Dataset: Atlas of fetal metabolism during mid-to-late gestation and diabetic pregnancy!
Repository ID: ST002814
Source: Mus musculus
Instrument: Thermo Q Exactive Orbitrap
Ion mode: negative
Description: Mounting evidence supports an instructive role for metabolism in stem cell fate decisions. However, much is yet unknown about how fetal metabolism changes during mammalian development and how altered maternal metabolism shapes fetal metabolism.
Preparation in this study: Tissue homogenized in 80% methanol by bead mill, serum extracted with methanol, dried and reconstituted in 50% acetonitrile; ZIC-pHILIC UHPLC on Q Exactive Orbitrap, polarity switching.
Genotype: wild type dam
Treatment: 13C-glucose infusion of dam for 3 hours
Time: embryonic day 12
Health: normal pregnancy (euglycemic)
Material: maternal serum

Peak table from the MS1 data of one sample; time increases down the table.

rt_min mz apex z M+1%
19.49 296.8814 1.5e4 - -
19.49 268.9193 1.5e4 - -
19.49 234.9250 9.2e3 - -
19.49 279.8901 8.1e3 - -
19.49 126.0293 8.0e3 - -
19.55 182.8991 4.9e4 - -
19.55 192.9744 1.9e4 - -
19.55 185.0286 1.3e4 - -
19.55 192.9182 1.1e4 - -
19.55 136.9605 1.1e4 - -
19.61 120.9707 1.9e5 - -
19.67 355.8767 1.4e4 - -
19.67 165.9418 1.4e4 - -
19.72 194.9510 1.3e5 - -
19.72 166.0499 2.4e4 - -
19.72 182.9959 2.3e4 - -
19.72 258.8904 9.7e3 - -
19.72 95.0161 8.3e3 - -
19.78 183.0274 6.6e4 - -
19.78 173.9686 1.7e4 - -
19.84 318.8563 9.8e3 - -
19.90 182.9550 7.0e4 - -
19.90 354.9025 1.4e4 - -
19.90 96.9585 1.3e4 - -
19.90 492.8327 1.1e4 - -
19.90 132.9656 8.3e3 - -
19.96 314.8848 1.1e5 - -
19.96 176.9405 2.7e4 - -
19.96 117.9271 2.5e4 - -
19.96 272.8822 1.4e4 - -
20.02 254.9181 1.8e5 - -
20.02 154.9706 4.8e4 - -
20.02 316.8810 1.4e4 - -
20.08 251.9461 3.5e4 - -
20.08 315.8842 2.1e4 - -
20.08 498.8255 8.3e3 - -
20.20 184.9890 2.1e4 - -
20.26 254.9298 2.5e4 - -
20.31 208.9524 1.1e4 - -
20.37 182.9871 7.0e4 - -
